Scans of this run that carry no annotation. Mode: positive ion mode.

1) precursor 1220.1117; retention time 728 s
mz 40.954 intensity 26.0;
mz 282.288 intensity 30.2;
mz 298.254 intensity 20.2;
mz 313.324 intensity 26.0;
mz 592.536 intensity 27.7;
mz 594.551 intensity 18.2;
mz 608.503 intensity 69.1;
mz 608.548 intensity 59.7;
mz 610.557 intensity 100.0;
mz 624.501 intensity 28.9;
mz 626.515 intensity 55.7;
mz 644.547 intensity 72.3;
mz 672.584 intensity 26.8;
mz 924.785 intensity 52.8

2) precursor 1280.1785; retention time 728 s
mz 59.061 intensity 100.0;
mz 101.109 intensity 10.3;
mz 311.186 intensity 9.9;
mz 540.354 intensity 17.8;
mz 580.350 intensity 12.3;
mz 704.550 intensity 11.8;
mz 812.880 intensity 12.5;
mz 929.761 intensity 13.5;
mz 961.920 intensity 11.5;
mz 1031.304 intensity 9.9;
mz 1046.332 intensity 14.2;
mz 1063.703 intensity 18.0;
mz 1084.339 intensity 15.8;
mz 1139.264 intensity 10.9

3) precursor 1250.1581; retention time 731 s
mz 168.126 intensity 86.4;
mz 297.147 intensity 38.3;
mz 328.299 intensity 42.6;
mz 488.176 intensity 43.8;
mz 571.927 intensity 29.5;
mz 577.569 intensity 40.8;
mz 580.419 intensity 100.0;
mz 605.607 intensity 30.0;
mz 612.577 intensity 53.4;
mz 626.523 intensity 36.2;
mz 640.530 intensity 27.5;
mz 685.427 intensity 67.4;
mz 792.922 intensity 30.2;
mz 1098.742 intensity 26.9

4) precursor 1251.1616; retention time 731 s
mz 71.090 intensity 50.0;
mz 95.089 intensity 40.8;
mz 292.155 intensity 22.7;
mz 311.279 intensity 21.4;
mz 578.572 intensity 73.3;
mz 610.560 intensity 68.8;
mz 626.556 intensity 25.5;
mz 638.580 intensity 100.0;
mz 639.599 intensity 43.8;
mz 900.452 intensity 23.9;
mz 930.809 intensity 26.9;
mz 949.586 intensity 24.6;
mz 961.253 intensity 25.0;
mz 1165.186 intensity 26.4

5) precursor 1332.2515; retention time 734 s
mz 81.068 intensity 100.0;
mz 91.049 intensity 17.0;
mz 95.082 intensity 18.8;
mz 109.100 intensity 23.2;
mz 121.099 intensity 35.8;
mz 123.119 intensity 21.8;
mz 136.123 intensity 19.8;
mz 161.122 intensity 16.6;
mz 163.140 intensity 17.7;
mz 191.176 intensity 22.4;
mz 217.201 intensity 23.7;
mz 272.243 intensity 17.2;
mz 273.256 intensity 17.4;
mz 347.328 intensity 26.1

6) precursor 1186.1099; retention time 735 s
mz 45.045 intensity 42.3;
mz 69.068 intensity 57.7;
mz 121.100 intensity 30.5;
mz 123.118 intensity 100.0;
mz 135.115 intensity 30.4;
mz 149.129 intensity 46.1;
mz 191.170 intensity 28.4;
mz 205.195 intensity 31.2;
mz 259.242 intensity 27.7;
mz 271.236 intensity 34.0;
mz 512.435 intensity 30.4;
mz 885.835 intensity 52.5;
mz 926.193 intensity 41.0;
mz 1186.108 intensity 36.0

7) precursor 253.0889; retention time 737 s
mz 41.035 intensity 3.2;
mz 43.055 intensity 3.2;
mz 59.060 intensity 100.0;
mz 69.070 intensity 2.8;
mz 82.995 intensity 2.8;
mz 108.926 intensity 14.8;
mz 114.950 intensity 6.0;
mz 116.967 intensity 35.2;
mz 117.033 intensity 2.5;
mz 138.159 intensity 2.5;
mz 195.030 intensity 4.3;
mz 206.999 intensity 2.7;
mz 210.045 intensity 4.2;
mz 235.998 intensity 2.7

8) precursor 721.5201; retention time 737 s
mz 42.033 intensity 13.7;
mz 59.062 intensity 100.0;
mz 59.088 intensity 13.7;
mz 95.063 intensity 2.7;
mz 266.976 intensity 4.0;
mz 380.860 intensity 5.4;
mz 397.266 intensity 10.0;
mz 412.960 intensity 3.0;
mz 419.216 intensity 7.5;
mz 419.271 intensity 3.2;
mz 529.963 intensity 3.9;
mz 572.407 intensity 2.4;
mz 663.386 intensity 3.4;
mz 686.224 intensity 3.2

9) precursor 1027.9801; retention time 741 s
mz 113.092 intensity 5.9;
mz 123.118 intensity 5.5;
mz 137.124 intensity 5.6;
mz 179.173 intensity 4.4;
mz 219.210 intensity 8.5;
mz 321.313 intensity 5.2;
mz 355.330 intensity 5.5;
mz 369.348 intensity 9.5;
mz 695.698 intensity 39.1;
mz 739.692 intensity 16.6;
mz 761.756 intensity 6.1;
mz 983.985 intensity 100.0;
mz 984.988 intensity 11.5;
mz 1027.980 intensity 53.2

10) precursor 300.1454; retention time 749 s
mz 44.050 intensity 10.4;
mz 55.015 intensity 10.0;
mz 59.061 intensity 4.5;
mz 83.047 intensity 5.7;
mz 87.064 intensity 9.4;
mz 93.064 intensity 6.7;
mz 106.066 intensity 85.7;
mz 152.824 intensity 4.4;
mz 186.057 intensity 3.9;
mz 209.061 intensity 6.8;
mz 240.100 intensity 6.8;
mz 252.079 intensity 5.6;
mz 282.132 intensity 23.2;
mz 300.143 intensity 100.0

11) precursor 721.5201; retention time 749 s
mz 59.061 intensity 100.0;
mz 81.964 intensity 4.4;
mz 133.095 intensity 7.5;
mz 148.065 intensity 7.4;
mz 333.912 intensity 4.6;
mz 347.292 intensity 4.6;
mz 397.269 intensity 21.2;
mz 430.689 intensity 4.6;
mz 439.297 intensity 2.7;
mz 481.095 intensity 3.4;
mz 527.197 intensity 4.9;
mz 578.520 intensity 3.2;
mz 697.449 intensity 2.7;
mz 705.451 intensity 2.9

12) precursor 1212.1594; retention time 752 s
mz 316.354 intensity 14.6;
mz 369.353 intensity 68.5;
mz 505.494 intensity 36.2;
mz 603.194 intensity 16.0;
mz 715.734 intensity 18.6;
mz 721.106 intensity 51.0;
mz 825.806 intensity 100.0;
mz 826.025 intensity 16.2;
mz 843.815 intensity 34.4;
mz 844.805 intensity 20.1;
mz 948.554 intensity 18.8;
mz 1032.571 intensity 43.5;
mz 1075.493 intensity 25.0;
mz 1194.960 intensity 17.9

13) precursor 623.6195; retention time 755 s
mz 41.916 intensity 9.0;
mz 59.060 intensity 100.0;
mz 59.083 intensity 11.0;
mz 69.073 intensity 6.4;
mz 188.141 intensity 8.1;
mz 195.116 intensity 22.5;
mz 216.912 intensity 10.0;
mz 269.964 intensity 8.0;
mz 288.694 intensity 8.0;
mz 328.342 intensity 6.4;
mz 347.119 intensity 13.3;
mz 369.822 intensity 5.8;
mz 435.238 intensity 8.7;
mz 578.166 intensity 5.8

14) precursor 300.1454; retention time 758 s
mz 45.036 intensity 6.5;
mz 55.055 intensity 7.0;
mz 80.053 intensity 3.3;
mz 83.084 intensity 10.6;
mz 93.056 intensity 9.2;
mz 106.064 intensity 45.8;
mz 186.058 intensity 6.4;
mz 208.059 intensity 11.7;
mz 217.140 intensity 4.4;
mz 228.105 intensity 6.5;
mz 236.094 intensity 4.0;
mz 257.088 intensity 3.2;
mz 282.131 intensity 11.2;
mz 300.145 intensity 100.0

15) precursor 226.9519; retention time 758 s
mz 46.988 intensity 20.0;
mz 78.878 intensity 14.3;
mz 90.974 intensity 78.3;
mz 91.079 intensity 11.8;
mz 106.066 intensity 100.0;
mz 121.024 intensity 63.8;
mz 131.853 intensity 25.4;
mz 162.989 intensity 17.7;
mz 182.794 intensity 13.5;
mz 187.932 intensity 12.8;
mz 193.101 intensity 12.6;
mz 224.959 intensity 13.5

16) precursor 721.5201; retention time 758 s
mz 59.063 intensity 100.0;
mz 65.948 intensity 15.0;
mz 130.111 intensity 14.6;
mz 182.141 intensity 13.4;
mz 224.938 intensity 20.2;
mz 252.993 intensity 21.0;
mz 271.213 intensity 12.8;
mz 334.816 intensity 13.7;
mz 380.953 intensity 16.0;
mz 477.018 intensity 12.7;
mz 550.149 intensity 14.3;
mz 610.766 intensity 25.6;
mz 717.802 intensity 18.4;
mz 718.987 intensity 12.9

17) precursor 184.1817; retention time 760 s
mz 55.052 intensity 11.7;
mz 56.052 intensity 43.1;
mz 58.067 intensity 54.6;
mz 59.077 intensity 13.1;
mz 70.068 intensity 44.4;
mz 70.090 intensity 14.8;
mz 72.080 intensity 55.3;
mz 84.081 intensity 100.0;
mz 86.099 intensity 40.7;
mz 98.097 intensity 45.5;
mz 110.097 intensity 34.2;
mz 110.127 intensity 9.0;
mz 122.013 intensity 18.6;
mz 126.920 intensity 8.4

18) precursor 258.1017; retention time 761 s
mz 53.042 intensity 26.2;
mz 55.051 intensity 13.6;
mz 55.067 intensity 11.3;
mz 80.044 intensity 6.6;
mz 106.065 intensity 78.2;
mz 133.003 intensity 10.2;
mz 150.030 intensity 6.8;
mz 168.038 intensity 28.9;
mz 168.081 intensity 8.1;
mz 186.056 intensity 100.0;
mz 186.093 intensity 13.2;
mz 214.906 intensity 9.7;
mz 240.083 intensity 5.4;
mz 245.093 intensity 6.4

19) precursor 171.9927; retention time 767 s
mz 62.930 intensity 27.0;
mz 62.953 intensity 15.0;
mz 63.031 intensity 2.9;
mz 79.874 intensity 4.7;
mz 98.054 intensity 3.2;
mz 114.049 intensity 2.8;
mz 119.863 intensity 3.8;
mz 130.964 intensity 100.0;
mz 131.075 intensity 6.0;
mz 137.985 intensity 5.1;
mz 160.063 intensity 3.4

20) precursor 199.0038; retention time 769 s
mz 62.928 intensity 41.0;
mz 96.883 intensity 2.7;
mz 98.099 intensity 8.3;
mz 98.128 intensity 3.4;
mz 130.966 intensity 100.0;
mz 131.043 intensity 2.8;
mz 131.110 intensity 3.2;
mz 136.159 intensity 2.6;
mz 138.058 intensity 3.2;
mz 153.044 intensity 4.1;
mz 156.081 intensity 7.0;
mz 181.117 intensity 5.3;
mz 182.070 intensity 8.5;
mz 182.111 intensity 2.7

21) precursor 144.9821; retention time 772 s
mz 62.930 intensity 100.0;
mz 62.976 intensity 7.2;
mz 84.959 intensity 15.4;
mz 127.127 intensity 4.7

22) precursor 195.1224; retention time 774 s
mz 41.043 intensity 20.8;
mz 41.058 intensity 8.4;
mz 45.034 intensity 36.8;
mz 79.055 intensity 23.0;
mz 97.024 intensity 23.0;
mz 97.066 intensity 5.3;
mz 98.058 intensity 7.4;
mz 114.947 intensity 18.2;
mz 114.972 intensity 12.8;
mz 116.967 intensity 100.0;
mz 117.025 intensity 8.6;
mz 148.081 intensity 6.5;
mz 157.163 intensity 5.9;
mz 174.783 intensity 5.4

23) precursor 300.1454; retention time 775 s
mz 55.058 intensity 6.1;
mz 55.073 intensity 5.1;
mz 57.065 intensity 5.0;
mz 93.058 intensity 17.1;
mz 106.065 intensity 69.7;
mz 193.892 intensity 5.1;
mz 208.059 intensity 5.9;
mz 225.096 intensity 11.4;
mz 254.095 intensity 8.1;
mz 257.085 intensity 17.4;
mz 263.241 intensity 5.4;
mz 282.141 intensity 22.7;
mz 282.191 intensity 4.0;
mz 300.144 intensity 100.0

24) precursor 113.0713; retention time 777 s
mz 45.036 intensity 100.0;
mz 69.046 intensity 78.4;
mz 71.032 intensity 43.2;
mz 109.057 intensity 7.5

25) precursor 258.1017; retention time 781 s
mz 57.034 intensity 10.7;
mz 80.054 intensity 9.6;
mz 93.055 intensity 16.9;
mz 106.067 intensity 100.0;
mz 106.125 intensity 5.9;
mz 135.025 intensity 26.3;
mz 135.064 intensity 4.4;
mz 148.054 intensity 24.8;
mz 190.959 intensity 4.8;
mz 193.228 intensity 5.2;
mz 196.146 intensity 6.7;
mz 223.131 intensity 17.0;
mz 239.781 intensity 5.3;
mz 240.079 intensity 4.5

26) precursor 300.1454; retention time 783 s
mz 45.031 intensity 17.2;
mz 51.022 intensity 6.5;
mz 93.065 intensity 4.0;
mz 106.068 intensity 47.2;
mz 133.085 intensity 11.8;
mz 193.076 intensity 5.0;
mz 220.088 intensity 15.9;
mz 236.079 intensity 10.7;
mz 236.142 intensity 5.1;
mz 268.184 intensity 7.3;
mz 270.091 intensity 24.9;
mz 270.145 intensity 7.1;
mz 282.132 intensity 14.5;
mz 300.143 intensity 100.0

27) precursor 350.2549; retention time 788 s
mz 87.062 intensity 46.9;
mz 87.093 intensity 13.0;
mz 113.909 intensity 11.8;
mz 115.059 intensity 12.6;
mz 115.091 intensity 100.0;
mz 115.114 intensity 31.4;
mz 143.092 intensity 19.9;
mz 145.882 intensity 13.5;
mz 171.112 intensity 16.6;
mz 172.808 intensity 11.2;
mz 233.192 intensity 12.7;
mz 240.208 intensity 10.2;
mz 312.761 intensity 11.4;
mz 334.879 intensity 21.6

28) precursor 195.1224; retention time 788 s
mz 42.038 intensity 14.6;
mz 83.056 intensity 27.8;
mz 83.078 intensity 12.4;
mz 88.934 intensity 38.0;
mz 88.955 intensity 11.3;
mz 88.980 intensity 5.2;
mz 107.049 intensity 7.0;
mz 116.968 intensity 100.0;
mz 135.036 intensity 28.6;
mz 135.082 intensity 6.2;
mz 136.085 intensity 21.2;
mz 136.116 intensity 8.0;
mz 165.114 intensity 27.0;
mz 165.147 intensity 6.4

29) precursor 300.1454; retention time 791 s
mz 80.053 intensity 10.1;
mz 93.057 intensity 8.3;
mz 104.055 intensity 50.2;
mz 104.080 intensity 14.2;
mz 106.064 intensity 84.9;
mz 106.145 intensity 11.3;
mz 110.967 intensity 7.5;
mz 147.029 intensity 39.4;
mz 168.047 intensity 24.9;
mz 208.066 intensity 8.8;
mz 237.090 intensity 8.6;
mz 270.100 intensity 15.6;
mz 282.132 intensity 8.8;
mz 300.147 intensity 100.0

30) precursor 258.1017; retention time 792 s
mz 46.063 intensity 8.4;
mz 57.077 intensity 12.4;
mz 58.963 intensity 10.8;
mz 66.047 intensity 20.0;
mz 100.080 intensity 8.9;
mz 106.067 intensity 100.0;
mz 106.094 intensity 36.3;
mz 107.061 intensity 48.1;
mz 133.020 intensity 33.6;
mz 186.052 intensity 53.2;
mz 186.092 intensity 22.7;
mz 199.973 intensity 10.1;
mz 200.092 intensity 14.2;
mz 232.902 intensity 9.1

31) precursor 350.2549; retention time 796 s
mz 87.064 intensity 16.0;
mz 93.863 intensity 5.0;
mz 115.092 intensity 100.0;
mz 116.081 intensity 16.2;
mz 116.109 intensity 13.0;
mz 120.903 intensity 4.5;
mz 147.152 intensity 4.5;
mz 171.112 intensity 9.0;
mz 177.061 intensity 5.9;
mz 212.054 intensity 4.9;
mz 214.016 intensity 9.4;
mz 222.124 intensity 4.5;
mz 323.290 intensity 4.5;
mz 333.996 intensity 4.5

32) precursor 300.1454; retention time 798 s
mz 50.003 intensity 3.1;
mz 89.062 intensity 15.4;
mz 93.056 intensity 4.9;
mz 96.103 intensity 3.0;
mz 106.066 intensity 56.6;
mz 106.132 intensity 5.9;
mz 115.051 intensity 3.1;
mz 126.024 intensity 7.6;
mz 165.039 intensity 6.4;
mz 224.038 intensity 3.3;
mz 241.126 intensity 4.8;
mz 247.971 intensity 3.3;
mz 265.032 intensity 3.1;
mz 300.142 intensity 100.0

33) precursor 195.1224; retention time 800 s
mz 43.056 intensity 21.1;
mz 45.035 intensity 100.0;
mz 45.063 intensity 10.5;
mz 67.075 intensity 6.3;
mz 116.968 intensity 48.8;
mz 131.865 intensity 7.0;
mz 135.054 intensity 7.3;
mz 135.080 intensity 5.9;
mz 136.086 intensity 51.2;
mz 136.128 intensity 6.9;
mz 151.928 intensity 6.4;
mz 157.820 intensity 18.7

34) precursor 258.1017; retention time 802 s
mz 58.059 intensity 17.4;
mz 58.086 intensity 7.0;
mz 59.054 intensity 25.8;
mz 67.057 intensity 7.4;
mz 91.057 intensity 11.1;
mz 93.053 intensity 14.2;
mz 93.075 intensity 11.2;
mz 106.066 intensity 100.0;
mz 134.071 intensity 24.8;
mz 168.046 intensity 10.4;
mz 205.885 intensity 8.0;
mz 220.066 intensity 11.8;
mz 240.074 intensity 8.6;
mz 258.099 intensity 27.9

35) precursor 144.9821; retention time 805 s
mz 41.038 intensity 2.2;
mz 42.031 intensity 5.9;
mz 62.930 intensity 100.0;
mz 62.990 intensity 4.2;
mz 99.880 intensity 2.0;
mz 103.957 intensity 32.1;
mz 104.006 intensity 3.7;
mz 124.927 intensity 2.7

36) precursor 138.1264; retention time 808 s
mz 41.043 intensity 48.0;
mz 42.036 intensity 100.0;
mz 43.024 intensity 24.1;
mz 43.039 intensity 11.7;
mz 79.056 intensity 17.5;
mz 105.071 intensity 29.5;
mz 121.093 intensity 13.0;
mz 123.101 intensity 27.2;
mz 127.075 intensity 12.6

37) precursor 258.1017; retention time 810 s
mz 58.071 intensity 6.4;
mz 62.065 intensity 6.5;
mz 81.075 intensity 5.5;
mz 106.065 intensity 100.0;
mz 106.126 intensity 6.8;
mz 131.940 intensity 4.5;
mz 133.007 intensity 10.7;
mz 150.033 intensity 23.2;
mz 150.151 intensity 4.4;
mz 160.926 intensity 4.1;
mz 186.053 intensity 20.0;
mz 240.078 intensity 13.6;
mz 240.244 intensity 7.5;
mz 258.101 intensity 35.2

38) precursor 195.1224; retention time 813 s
mz 41.041 intensity 15.4;
mz 45.032 intensity 53.8;
mz 58.067 intensity 45.9;
mz 58.967 intensity 14.5;
mz 59.068 intensity 28.2;
mz 67.053 intensity 23.2;
mz 97.073 intensity 11.1;
mz 102.050 intensity 16.7;
mz 116.971 intensity 100.0;
mz 124.085 intensity 46.2;
mz 144.044 intensity 20.3;
mz 148.091 intensity 29.0;
mz 150.102 intensity 45.5;
mz 156.959 intensity 9.5

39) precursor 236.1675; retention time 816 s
mz 56.048 intensity 67.7;
mz 56.075 intensity 9.5;
mz 87.062 intensity 100.0;
mz 87.116 intensity 6.5;
mz 89.980 intensity 6.5;
mz 91.046 intensity 6.5;
mz 153.858 intensity 24.8;
mz 156.176 intensity 9.4;
mz 177.076 intensity 11.5;
mz 195.856 intensity 5.8;
mz 218.062 intensity 19.2

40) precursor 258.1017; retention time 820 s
mz 93.058 intensity 25.8;
mz 106.066 intensity 100.0;
mz 106.098 intensity 15.8;
mz 106.125 intensity 4.4;
mz 151.041 intensity 19.8;
mz 168.042 intensity 7.8;
mz 172.091 intensity 4.4;
mz 182.061 intensity 19.8;
mz 186.059 intensity 29.8;
mz 194.045 intensity 23.4;
mz 207.957 intensity 4.2;
mz 214.857 intensity 4.4;
mz 216.262 intensity 4.5;
mz 258.098 intensity 38.9

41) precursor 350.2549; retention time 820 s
mz 87.062 intensity 97.4;
mz 90.062 intensity 7.0;
mz 113.888 intensity 8.3;
mz 115.093 intensity 100.0;
mz 115.144 intensity 9.4;
mz 117.062 intensity 8.5;
mz 134.884 intensity 6.9;
mz 143.089 intensity 42.9;
mz 143.125 intensity 7.0;
mz 144.096 intensity 45.5;
mz 180.185 intensity 15.4;
mz 217.170 intensity 6.9;
mz 304.127 intensity 7.7;
mz 335.160 intensity 20.5

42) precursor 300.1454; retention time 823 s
mz 55.053 intensity 5.8;
mz 93.053 intensity 13.8;
mz 95.082 intensity 14.7;
mz 106.064 intensity 59.5;
mz 149.044 intensity 3.5;
mz 180.080 intensity 7.9;
mz 206.911 intensity 3.1;
mz 208.052 intensity 13.8;
mz 247.183 intensity 3.3;
mz 270.104 intensity 11.9;
mz 279.253 intensity 3.1;
mz 282.137 intensity 17.8;
mz 282.192 intensity 4.9;
mz 300.142 intensity 100.0

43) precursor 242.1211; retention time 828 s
mz 57.073 intensity 2.1;
mz 78.029 intensity 3.4;
mz 93.061 intensity 15.3;
mz 93.093 intensity 3.8;
mz 100.899 intensity 2.7;
mz 104.046 intensity 6.6;
mz 106.065 intensity 100.0;
mz 109.057 intensity 2.5;
mz 150.042 intensity 7.8;
mz 152.049 intensity 6.7;
mz 178.064 intensity 15.4;
mz 193.937 intensity 2.9;
mz 214.100 intensity 3.9

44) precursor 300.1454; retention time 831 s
mz 93.058 intensity 10.0;
mz 106.066 intensity 100.0;
mz 106.101 intensity 11.2;
mz 106.137 intensity 7.2;
mz 106.932 intensity 4.1;
mz 125.007 intensity 4.4;
mz 147.037 intensity 5.2;
mz 164.154 intensity 11.1;
mz 164.179 intensity 6.2;
mz 166.044 intensity 3.8;
mz 264.126 intensity 9.0;
mz 282.140 intensity 23.1;
mz 282.190 intensity 5.0;
mz 300.143 intensity 98.7

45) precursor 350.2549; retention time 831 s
mz 56.049 intensity 38.1;
mz 78.108 intensity 5.8;
mz 87.059 intensity 38.5;
mz 87.095 intensity 7.7;
mz 115.091 intensity 100.0;
mz 116.054 intensity 22.5;
mz 143.077 intensity 16.6;
mz 155.104 intensity 6.2;
mz 171.074 intensity 8.6;
mz 171.119 intensity 26.9;
mz 245.912 intensity 7.9;
mz 247.186 intensity 15.4;
mz 283.068 intensity 7.9;
mz 292.735 intensity 5.7

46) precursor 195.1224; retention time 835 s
mz 43.056 intensity 31.0;
mz 45.032 intensity 84.7;
mz 45.064 intensity 11.0;
mz 83.059 intensity 18.0;
mz 83.074 intensity 16.5;
mz 88.984 intensity 15.0;
mz 90.042 intensity 100.0;
mz 106.064 intensity 14.2;
mz 111.052 intensity 31.9;
mz 116.962 intensity 11.7;
mz 138.125 intensity 19.2;
mz 143.157 intensity 10.6;
mz 184.093 intensity 9.9;
mz 186.949 intensity 10.8

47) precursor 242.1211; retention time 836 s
mz 92.050 intensity 5.1;
mz 93.056 intensity 13.4;
mz 106.065 intensity 100.0;
mz 135.045 intensity 3.4;
mz 168.043 intensity 4.5;
mz 184.096 intensity 3.7;
mz 196.074 intensity 2.3;
mz 214.106 intensity 4.9;
mz 224.072 intensity 2.2;
mz 242.120 intensity 10.8

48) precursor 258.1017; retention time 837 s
mz 55.064 intensity 4.1;
mz 69.046 intensity 4.6;
mz 93.060 intensity 48.5;
mz 93.124 intensity 4.6;
mz 106.067 intensity 81.4;
mz 132.920 intensity 4.5;
mz 171.997 intensity 14.9;
mz 192.893 intensity 9.9;
mz 205.115 intensity 23.9;
mz 217.111 intensity 4.9;
mz 222.073 intensity 6.9;
mz 224.060 intensity 19.4;
mz 240.084 intensity 41.9;
mz 258.100 intensity 100.0

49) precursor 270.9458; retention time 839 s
mz 40.987 intensity 8.5;
mz 60.964 intensity 8.6;
mz 70.945 intensity 7.4;
mz 88.021 intensity 29.6;
mz 95.087 intensity 18.8;
mz 120.858 intensity 9.7;
mz 175.893 intensity 11.7;
mz 184.094 intensity 100.0;
mz 184.163 intensity 23.2;
mz 189.103 intensity 28.7;
mz 189.128 intensity 19.6;
mz 195.831 intensity 7.3;
mz 266.775 intensity 14.9

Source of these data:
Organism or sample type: Mus musculus
Method: Q-TOF positive mode, MS/MS, CSH column
Data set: Metabolomics Workbench ST000321 - GNPS - Effects of LGG on current drinkers gut metabolism
Keywords: Metabolomics Workbench, ST000321, Metabolomics
